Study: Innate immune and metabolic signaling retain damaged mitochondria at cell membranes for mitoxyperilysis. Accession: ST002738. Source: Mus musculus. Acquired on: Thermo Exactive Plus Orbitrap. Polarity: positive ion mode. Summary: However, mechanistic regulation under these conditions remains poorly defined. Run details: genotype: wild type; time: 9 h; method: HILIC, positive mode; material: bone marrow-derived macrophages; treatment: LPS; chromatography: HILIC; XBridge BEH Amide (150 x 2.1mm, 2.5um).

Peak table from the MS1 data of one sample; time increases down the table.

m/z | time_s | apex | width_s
155.0555 | 1024 | 1.7e6 | 11
873.0630 | 1024 | 1.7e6 | 11
137.0451 | 1024 | 1.6e6 | 11
460.1606 | 1024 | 1.5e6 | 7
797.0394 | 1024 | 1.5e6 | 11
756.0376 | 1024 | 1.3e6 | 11
810.1531 | 1024 | 9.8e5 | 9
341.0430 | 1024 | 8.3e5 | 11
832.5638 | 1024 | 7.7e5 | 11
294.1804 | 1024 | 7.7e5 | 7
892.1554 | 1024 | 6.3e5 | 9
432.0043 | 1024 | 5.9e5 | 13
490.0364 | 1024 | 2.9e5 | 11
269.1603 | 1024 | 2.5e5 | 13
596.0099 | 1024 | 2.4e5 | 11
795.5043 | 1024 | 2.3e5 | 20
187.1188 | 1026 | 2.0e6 | 195
337.1447 | 1026 | 1.6e6 | 13
189.1343 | 1026 | 1.3e6 | 9
185.1807 | 1026 | 4.8e5 | 38
105.0206 | 1026 | 4.4e5 | 27
366.1958 | 1026 | 3.9e5 | 61
259.0404 | 1026 | 3.8e5 | 9
187.0626 | 1026 | 3.1e5 | 27
591.5324 | 1026 | 2.6e5 | 13
354.0079 | 1026 | 2.2e5 | 22
154.9771 | 1026 | 2.0e5 | 47
162.1123 | 1029 | 2.6e6 | 11
125.0208 | 1029 | 1.7e6 | 11
348.0995 | 1029 | 7.3e5 | 11
708.9894 | 1029 | 3.0e5 | 14
90.6390 | 1029 | 2.7e5 | 56
147.0027 | 1029 | 2.6e5 | 11
239.1612 | 1029 | 2.5e5 | 11
266.0968 | 1031 | 2.8e6 | 11
885.0207 | 1031 | 1.9e6 | 34
106.9964 | 1031 | 1.1e6 | 210
430.1026 | 1031 | 1.1e6 | 9
638.5118 | 1031 | 7.2e5 | 31
789.9906 | 1031 | 7.0e5 | 25
436.0111 | 1031 | 6.2e5 | 49
803.5193 | 1031 | 5.3e5 | 36
219.0713 | 1031 | 3.1e5 | 7
84.1234 | 1031 | 2.5e5 | 25
508.9902 | 1031 | 2.4e5 | 24
754.0047 | 1031 | 2.4e5 | 27
207.0989 | 1031 | 2.4e5 | 38
529.0787 | 1031 | 2.3e5 | 18
501.9950 | 1031 | 2.1e5 | 20
221.0504 | 1033 | 4.8e5 | 11
597.5107 | 1033 | 4.7e5 | 14
831.4947 | 1033 | 4.0e5 | 18
528.9865 | 1033 | 3.6e5 | 16
399.0829 | 1033 | 3.4e5 | 9
185.0493 | 1033 | 3.2e5 | 16
364.9797 | 1033 | 2.7e5 | 18
654.0418 | 1033 | 2.2e5 | 18
774.9931 | 1033 | 2.1e5 | 11
162.0248 | 1035 | 1.1e6 | 11
326.0301 | 1035 | 8.6e5 | 9
572.0390 | 1035 | 5.2e5 | 9
791.0339 | 1035 | 5.1e5 | 16
836.0072 | 1035 | 3.6e5 | 11
257.9879 | 1035 | 2.7e5 | 18
140.0429 | 1035 | 2.6e5 | 9
692.9909 | 1035 | 2.5e5 | 11
269.0407 | 1035 | 2.4e5 | 16
361.9724 | 1035 | 2.2e5 | 9
105.0042 | 1035 | 2.0e5 | 18
514.7000 | 1035 | 2.0e5 | 11
831.5343 | 1038 | 1.6e6 | 18
679.5125 | 1038 | 1.4e6 | 34
790.5320 | 1038 | 1.4e6 | 16
387.0717 | 1038 | 1.3e6 | 13
872.5346 | 1038 | 1.3e6 | 18
749.5302 | 1038 | 1.3e6 | 16
333.0634 | 1038 | 1.2e6 | 13
708.5291 | 1038 | 7.6e5 | 16
251.0607 | 1038 | 7.3e5 | 9
91.6219 | 1038 | 6.7e5 | 22
469.0746 | 1038 | 6.0e5 | 9
551.0786 | 1038 | 5.7e5 | 13
667.5288 | 1038 | 5.0e5 | 20
669.5182 | 1038 | 4.2e5 | 16
715.0829 | 1038 | 3.6e5 | 11
790.4928 | 1038 | 3.3e5 | 22
417.9797 | 1038 | 3.1e5 | 14
797.0849 | 1038 | 3.0e5 | 9
244.0275 | 1038 | 2.5e5 | 14
544.4830 | 1038 | 2.4e5 | 16
62.9817 | 1038 | 2.0e5 | 14
74.0963 | 1040 | 2.1e6 | 25
107.0701 | 1040 | 1.5e6 | 31
209.1145 | 1040 | 7.8e5 | 173
633.0799 | 1040 | 7.7e5 | 13
269.1149 | 1040 | 6.8e5 | 16
414.0153 | 1040 | 5.4e5 | 45
660.0242 | 1040 | 4.8e5 | 13
166.0837 | 1040 | 4.6e5 | 9
305.0687 | 1040 | 4.2e5 | 9
578.0213 | 1040 | 3.9e5 | 29
626.5278 | 1040 | 3.1e5 | 9
447.0194 | 1040 | 2.9e5 | 13
547.9749 | 1040 | 2.4e5 | 11
628.5161 | 1040 | 2.2e5 | 18
173.0296 | 1042 | 1.2e6 | 11
205.0556 | 1042 | 6.3e5 | 7
496.0185 | 1042 | 6.0e5 | 16
742.0263 | 1042 | 4.4e5 | 13
255.9856 | 1042 | 2.5e5 | 31
120.0654 | 1042 | 2.2e5 | 20
344.1685 | 1042 | 2.1e5 | 9
374.9618 | 1042 | 2.1e5 | 13
357.0611 | 1044 | 1.4e6 | 13
603.0700 | 1044 | 8.9e5 | 11
337.0350 | 1044 | 8.7e5 | 11
488.1342 | 1044 | 7.3e5 | 11
898.5313 | 1044 | 6.9e5 | 11
693.5243 | 1044 | 6.5e5 | 11
521.0679 | 1044 | 5.3e5 | 11
439.0644 | 1044 | 4.9e5 | 11
168.0993 | 1044 | 4.0e5 | 11
422.1048 | 1044 | 3.7e5 | 11
374.0898 | 1044 | 3.7e5 | 7
762.5165 | 1044 | 3.7e5 | 31
767.0735 | 1044 | 3.2e5 | 9
456.9650 | 1044 | 2.5e5 | 16
105.0212 | 1044 | 2.4e5 | 13
448.1536 | 1044 | 2.2e5 | 9
185.1401 | 1044 | 2.2e5 | 18
105.0031 | 1044 | 2.1e5 | 13
216.0216 | 1047 | 3.0e6 | 11
790.0405 | 1047 | 2.9e6 | 11
872.0429 | 1047 | 2.0e6 | 11
816.5288 | 1047 | 1.1e6 | 11
775.5266 | 1047 | 9.4e5 | 11
857.5292 | 1047 | 8.0e5 | 11
734.5263 | 1047 | 7.9e5 | 11
327.0507 | 1047 | 5.0e5 | 9
104.9638 | 1047 | 4.7e5 | 101
90.0549 | 1047 | 4.3e5 | 13
507.0520 | 1047 | 4.1e5 | 9
735.0265 | 1047 | 3.4e5 | 11
573.0595 | 1047 | 3.4e5 | 13
269.0442 | 1047 | 3.4e5 | 11
899.0326 | 1047 | 3.2e5 | 9
685.0718 | 1047 | 3.0e5 | 7
265.1111 | 1047 | 2.4e5 | 27
830.0045 | 1047 | 2.1e5 | 31
202.0061 | 1049 | 1.9e6 | 14
891.5236 | 1049 | 1.4e6 | 16
727.5183 | 1049 | 1.1e6 | 11
313.0350 | 1049 | 1.0e6 | 9
559.0438 | 1049 | 8.3e5 | 9
343.0454 | 1049 | 7.3e5 | 13
589.0545 | 1049 | 7.2e5 | 9
728.0194 | 1049 | 4.4e5 | 11
463.0256 | 1049 | 3.5e5 | 7
301.1400 | 1049 | 3.1e5 | 9
499.9832 | 1049 | 2.6e5 | 22
671.0572 | 1049 | 2.5e5 | 11
84.1235 | 1049 | 2.5e5 | 18
74.0964 | 1051 | 2.4e6 | 11
809.5213 | 1051 | 1.7e6 | 14
850.5216 | 1051 | 1.4e6 | 11
768.5187 | 1051 | 1.4e6 | 11
299.0194 | 1051 | 8.7e5 | 9
686.5162 | 1051 | 8.3e5 | 9
810.0228 | 1051 | 8.1e5 | 14
545.0281 | 1051 | 5.3e5 | 9
666.9871 | 1051 | 3.0e5 | 16
123.0027 | 1051 | 2.2e5 | 22
312.0398 | 1053 | 1.7e6 | 11
148.0343 | 1053 | 1.2e6 | 9
558.0485 | 1053 | 7.3e5 | 9
476.0461 | 1053 | 6.8e5 | 9
769.0208 | 1053 | 6.4e5 | 9
640.0509 | 1053 | 4.6e5 | 9
253.9737 | 1053 | 3.0e5 | 14
87.0440 | 1053 | 2.5e5 | 18
448.9780 | 1053 | 2.4e5 | 22
742.5217 | 1058 | 1.9e6 | 9
660.5191 | 1058 | 1.8e6 | 11
783.5223 | 1058 | 1.6e6 | 11
701.5201 | 1058 | 1.6e6 | 11
824.5245 | 1058 | 1.4e6 | 7
245.0627 | 1058 | 1.1e6 | 22
794.5125 | 1058 | 6.1e5 | 9
835.5161 | 1058 | 5.7e5 | 9
784.0238 | 1058 | 5.4e5 | 9
753.5111 | 1058 | 3.5e5 | 9
724.0287 | 1060 | 3.2e6 | 9
784.0490 | 1060 | 2.4e6 | 9
806.0313 | 1060 | 2.3e6 | 9
733.5184 | 1060 | 2.1e6 | 11
369.0059 | 1060 | 2.0e6 | 13
390.9879 | 1060 | 2.0e6 | 13
565.0528 | 1060 | 1.7e6 | 9
856.5212 | 1060 | 1.7e6 | 11
308.0902 | 1060 | 1.6e6 | 9
888.0338 | 1060 | 1.4e6 | 9
647.0555 | 1060 | 1.4e6 | 9
651.5158 | 1060 | 1.3e6 | 11
619.5171 | 1060 | 1.2e6 | 9
756.0259 | 1060 | 1.2e6 | 7
633.0229 | 1060 | 1.1e6 | 9
866.0514 | 1060 | 1.0e6 | 9
715.0250 | 1060 | 9.7e5 | 9
775.0207 | 1060 | 8.4e5 | 11
658.9783 | 1060 | 8.3e5 | 16
743.0232 | 1060 | 7.2e5 | 9
740.9807 | 1060 | 6.0e5 | 13
769.5300 | 1060 | 5.9e5 | 20
898.0247 | 1060 | 5.8e5 | 9
576.9760 | 1060 | 5.1e5 | 13
165.1383 | 1060 | 4.7e5 | 18
866.0262 | 1060 | 4.7e5 | 11
554.9938 | 1060 | 4.4e5 | 13
586.9926 | 1060 | 4.1e5 | 9
636.9965 | 1060 | 2.7e5 | 9
651.0309 | 1062 | 2.7e6 | 7
774.5189 | 1062 | 2.5e6 | 11
815.5209 | 1062 | 2.5e6 | 13
897.5236 | 1062 | 1.7e6 | 11
692.5166 | 1062 | 1.5e6 | 11
816.0222 | 1062 | 1.2e6 | 11
472.9912 | 1062 | 1.1e6 | 13
174.9976 | 1062 | 9.8e5 | 13
174.0136 | 1062 | 8.8e5 | 11
734.0196 | 1062 | 6.2e5 | 13
750.9961 | 1062 | 5.0e5 | 11
347.0241 | 1062 | 4.7e5 | 20
709.9959 | 1062 | 4.7e5 | 16
210.0168 | 1062 | 4.6e5 | 18
628.0645 | 1064 | 8.2e5 | 7
280.9766 | 1064 | 8.2e5 | 11
776.5409 | 1064 | 7.5e5 | 9
91.6219 | 1064 | 7.3e5 | 70
382.0563 | 1064 | 7.2e5 | 9
546.0630 | 1064 | 6.8e5 | 7
360.0742 | 1064 | 6.6e5 | 11
281.0884 | 1064 | 6.2e5 | 11
822.9833 | 1064 | 4.3e5 | 16
221.0182 | 1067 | 3.1e6 | 11
296.0651 | 1067 | 3.1e6 | 11
152.0317 | 1067 | 2.7e6 | 13
530.1456 | 1067 | 2.4e6 | 9
384.0761 | 1067 | 2.4e6 | 11
612.1469 | 1067 | 2.0e6 | 9
772.1068 | 1067 | 1.9e6 | 9
804.0374 | 1067 | 1.5e6 | 13
722.0353 | 1067 | 1.3e6 | 11
195.9955 | 1067 | 9.6e5 | 13
466.0792 | 1067 | 9.6e5 | 7
694.1498 | 1067 | 9.3e5 | 9
681.0334 | 1067 | 9.1e5 | 16
886.5422 | 1067 | 7.5e5 | 13
804.5391 | 1067 | 7.1e5 | 16
845.5399 | 1067 | 6.3e5 | 11
623.0353 | 1067 | 6.0e5 | 13
362.9792 | 1067 | 6.0e5 | 11
668.9952 | 1067 | 5.5e5 | 18
627.9937 | 1067 | 4.2e5 | 20
295.0245 | 1069 | 3.2e6 | 13
441.0935 | 1069 | 2.9e6 | 11
605.0996 | 1069 | 2.1e6 | 11
687.1009 | 1069 | 1.9e6 | 11
523.0969 | 1069 | 1.9e6 | 11
423.1398 | 1069 | 1.7e6 | 9
845.0384 | 1069 | 1.6e6 | 11
886.0404 | 1069 | 1.5e6 | 18
763.0361 | 1069 | 1.5e6 | 13
445.1219 | 1069 | 1.4e6 | 9
459.0305 | 1069 | 1.2e6 | 13
541.0340 | 1069 | 1.1e6 | 11
769.1030 | 1069 | 9.6e5 | 9
640.0331 | 1069 | 7.3e5 | 9
414.9992 | 1069 | 6.5e5 | 11
609.1277 | 1069 | 6.2e5 | 13
497.0026 | 1069 | 5.0e5 | 11
192.0371 | 1069 | 4.7e5 | 11
84.0443 | 1069 | 4.1e5 | 11
377.0273 | 1069 | 3.4e5 | 9
774.0090 | 1071 | 3.0e6 | 7
856.0113 | 1071 | 1.7e6 | 9
598.9900 | 1071 | 1.6e6 | 9
332.9801 | 1071 | 1.5e6 | 9
557.9885 | 1071 | 1.4e6 | 9
359.0903 | 1071 | 1.4e6 | 11
639.9910 | 1071 | 1.4e6 | 9
414.9832 | 1071 | 1.2e6 | 9
680.9919 | 1071 | 1.2e6 | 13
516.9879 | 1071 | 1.1e6 | 9
310.9982 | 1071 | 1.0e6 | 9
762.9942 | 1071 | 1.0e6 | 9
803.9963 | 1071 | 9.3e5 | 9
808.5129 | 1071 | 8.8e5 | 11
496.9868 | 1071 | 8.3e5 | 9
721.9931 | 1071 | 7.6e5 | 13
393.0170 | 1071 | 6.1e5 | 11
392.0332 | 1071 | 6.1e5 | 47
763.5370 | 1071 | 5.9e5 | 11
165.1383 | 1071 | 5.4e5 | 16
682.9724 | 1071 | 5.4e5 | 9
306.8700 | 1071 | 5.2e5 | 11
293.9489 | 1071 | 5.0e5 | 11
282.9769 | 1071 | 4.7e5 | 18
200.9744 | 1071 | 4.6e5 | 18
844.9967 | 1071 | 4.4e5 | 9
849.5143 | 1071 | 4.4e5 | 9
166.9341 | 1071 | 3.8e5 | 20
400.9562 | 1071 | 3.8e5 | 24
885.9988 | 1071 | 3.7e5 | 13
705.0374 | 1071 | 3.6e5 | 11
446.9828 | 1071 | 3.5e5 | 18
370.0513 | 1071 | 3.4e5 | 31
375.9518 | 1071 | 3.3e5 | 11
214.9689 | 1071 | 3.2e5 | 38
178.9925 | 1071 | 2.9e5 | 20
804.4981 | 1071 | 2.3e5 | 9
528.9864 | 1071 | 2.3e5 | 22
842.9329 | 1073 | 3.0e6 | 31
410.9382 | 1073 | 2.5e6 | 22
761.4733 | 1073 | 1.3e6 | 31
656.9467 | 1073 | 9.5e5 | 22
801.9324 | 1073 | 9.5e5 | 11
124.9374 | 1073 | 8.2e5 | 18
284.8882 | 1073 | 7.2e5 | 11
470.8761 | 1073 | 7.1e5 | 11
890.5157 | 1073 | 7.1e5 | 11
667.9374 | 1073 | 7.0e5 | 11
552.8800 | 1073 | 6.9e5 | 9
644.4661 | 1073 | 6.4e5 | 9
388.8729 | 1073 | 6.2e5 | 11
726.5104 | 1073 | 5.7e5 | 11
236.9506 | 1073 | 5.0e5 | 18
318.9532 | 1073 | 3.8e5 | 18
62.9817 | 1073 | 3.4e5 | 11
206.9403 | 1073 | 3.1e5 | 20
585.9346 | 1073 | 2.9e5 | 16
738.8655 | 1073 | 2.6e5 | 16
364.9798 | 1073 | 2.5e5 | 25
274.9897 | 1076 | 1.7e6 | 9
556.4677 | 1076 | 1.6e6 | 31
460.9776 | 1076 | 7.9e5 | 7
660.4787 | 1076 | 7.7e5 | 13
400.0669 | 1076 | 7.2e5 | 11
542.9808 | 1076 | 7.0e5 | 7
634.8815 | 1076 | 5.7e5 | 13
637.9267 | 1076 | 5.7e5 | 18
646.0752 | 1076 | 4.3e5 | 9
626.9357 | 1076 | 3.5e5 | 16
537.9630 | 1076 | 3.0e5 | 11
619.9642 | 1076 | 2.4e5 | 9
805.9513 | 1076 | 2.1e5 | 13
135.0027 | 1076 | 2.0e5 | 25
806.0354 | 1078 | 2.5e6 | 14
232.0163 | 1078 | 2.4e6 | 14
842.9745 | 1078 | 2.1e6 | 29
168.0993 | 1078 | 1.6e6 | 7
473.9635 | 1078 | 1.0e6 | 72
146.1174 | 1078 | 9.5e5 | 9
696.0137 | 1078 | 9.1e5 | 9
674.0315 | 1078 | 9.0e5 | 9
291.9538 | 1078 | 7.3e5 | 9
719.9297 | 1078 | 7.1e5 | 20
646.5113 | 1078 | 6.7e5 | 9
778.0163 | 1078 | 6.4e5 | 9
268.8832 | 1078 | 5.2e5 | 31
537.4762 | 1078 | 5.1e5 | 14
783.4828 | 1078 | 4.7e5 | 11
373.9565 | 1078 | 4.2e5 | 11
641.9469 | 1078 | 3.4e5 | 9
159.9956 | 1078 | 3.3e5 | 22
723.9493 | 1078 | 3.2e5 | 9
761.4315 | 1078 | 2.3e5 | 18
724.0328 | 1080 | 3.1e6 | 14
888.0378 | 1080 | 1.8e6 | 14
515.4670 | 1080 | 1.3e6 | 27
619.4774 | 1080 | 1.1e6 | 13
865.5269 | 1080 | 1.0e6 | 14
884.4781 | 1080 | 9.8e5 | 36
578.4770 | 1080 | 8.1e5 | 13
701.4796 | 1080 | 7.3e5 | 11
883.9350 | 1080 | 6.9e5 | 13
742.4820 | 1080 | 6.7e5 | 11
783.5236 | 1080 | 6.2e5 | 13
106.0497 | 1080 | 6.1e5 | 14
824.4841 | 1080 | 5.4e5 | 11
455.3122 | 1080 | 3.0e5 | 14
304.1599 | 1080 | 2.6e5 | 14
660.5205 | 1080 | 2.6e5 | 9
584.9455 | 1080 | 2.4e5 | 23
597.4694 | 1082 | 2.1e6 | 31
883.9766 | 1082 | 2.0e6 | 31
720.4729 | 1082 | 1.3e6 | 27
802.4755 | 1082 | 1.1e6 | 31
843.4758 | 1082 | 8.8e5 | 29
866.0280 | 1082 | 3.9e5 | 11
694.0222 | 1082 | 2.6e5 | 18
